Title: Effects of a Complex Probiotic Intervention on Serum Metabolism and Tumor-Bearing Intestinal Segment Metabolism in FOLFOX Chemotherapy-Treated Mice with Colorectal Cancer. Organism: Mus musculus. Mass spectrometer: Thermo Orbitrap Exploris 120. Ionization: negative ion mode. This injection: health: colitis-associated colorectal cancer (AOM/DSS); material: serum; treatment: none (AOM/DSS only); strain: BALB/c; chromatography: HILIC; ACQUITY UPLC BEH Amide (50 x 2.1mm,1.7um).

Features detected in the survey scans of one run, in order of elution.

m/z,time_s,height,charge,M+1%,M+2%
556.324,133,2.4e5,-,-,-
277.110,133,1.2e5,-,-,-
163.840,133,1.0e5,-,-,-
211.946,133,8.2e4,-,-,-
157.011,133,6.4e4,-,-,-
232.997,133,5.6e4,-,-,-
245.894,133,5.0e4,-,-,-
580.325,133,4.3e4,-,-,-
127.001,134,1.8e5,-,-,-
165.076,134,1.2e5,-,-,-
117.055,134,1.1e5,-,-,-
144.012,134,8.7e4,-,-,-
100.022,134,8.6e4,-,-,-
243.967,134,7.3e4,-,-,-
215.072,135,8.1e5,-,-,-
73.029,135,5.9e5,-,-,-
104.043,135,3.1e5,-,-,-
214.076,135,2.2e5,-,-,-
540.329,135,1.4e5,1,28,-
802.557,135,1.4e5,1,53,-
248.132,135,5.9e4,-,-,-
289.036,135,5.7e4,-,-,-
251.201,135,2.7e4,-,-,-
206.020,135,2.5e4,-,-,-
327.218,135,2.4e4,-,-,-
202.987,136,2.0e5,-,-,-
387.238,136,1.8e5,-,-,-
288.083,136,1.0e5,-,-,-
284.124,136,8.4e4,-,-,-
188.971,136,7.5e4,-,-,-
564.329,136,6.7e4,-,-,-
171.946,136,5.8e4,-,-,-
127.948,136,4.6e4,-,-,-
225.185,136,3.8e4,-,-,-
187.860,136,2.9e4,-,-,-
157.086,136,2.9e4,-,-,-
747.564,136,2.4e4,-,-,-
216.055,136,2.3e4,-,-,-
306.057,136,1.2e6,1,11,-
242.077,136,7.5e5,1,10,5
328.039,136,6.0e5,1,10,-
253.144,136,1.5e5,-,-,-
188.092,136,1.4e5,-,-,-
153.030,136,1.2e5,-,-,-
158.118,136,1.1e5,-,-,-
344.013,136,1.1e5,-,-,-
301.020,136,1.0e5,-,-,-
395.099,136,9.1e4,-,-,-
183.041,136,8.3e4,-,-,-
830.589,136,8.0e4,-,-,-
187.009,136,6.1e4,-,-,-
142.975,136,5.8e4,-,-,-
189.113,136,5.4e4,-,-,-
299.075,136,5.2e4,-,-,-
278.054,136,4.9e4,-,-,-
285.170,136,4.3e4,-,-,-
355.075,136,4.2e4,-,-,-
303.017,136,3.6e4,-,-,-
132.900,136,3.2e4,-,-,-
115.076,136,2.5e4,-,-,-
269.066,137,5.8e5,-,-,-
249.185,137,6.8e4,-,-,-
570.376,137,6.2e4,-,-,-
169.834,137,5.4e4,-,-,-
302.098,137,4.1e4,-,-,-
213.882,137,2.5e4,-,-,-
599.319,137,2.4e4,-,-,-
209.948,138,5.3e5,1,13,-
190.858,138,1.2e5,-,-,-
261.097,138,5.6e4,-,-,-
393.263,138,1.5e5,1,26,-
346.140,138,9.4e4,-,-,-
871.688,138,7.5e4,1,57,-
192.855,138,7.3e4,-,-,-
217.877,138,6.1e4,-,-,-
774.564,138,4.2e4,-,-,-
595.287,138,3.3e4,-,-,-
557.222,138,2.5e4,-,-,-
307.154,139,1.4e5,1,18,-
271.191,139,1.2e5,1,19,-
857.672,139,4.6e4,-,-,-
269.087,139,2.7e4,-,-,-
107.044,139,2.4e4,-,-,-
216.981,140,2.6e5,-,-,-
843.656,140,1.8e5,1,56,21
263.164,140,7.7e4,-,-,-
274.104,140,5.8e4,-,-,-
309.170,140,4.6e4,-,-,-
159.029,140,3.7e4,-,-,-
194.045,140,3.1e4,-,-,-
309.100,141,9.1e4,-,-,-
268.952,141,6.2e4,-,-,-
137.024,141,5.6e4,-,-,-
171.138,141,2.8e4,-,-,-
357.135,141,2.8e4,-,-,-
241.144,141,2.7e4,-,-,-
308.088,141,2.6e4,-,-,-
230.996,141,1.5e6,1,9,4
252.978,141,7.3e4,-,-,-
353.929,141,6.9e4,-,-,-
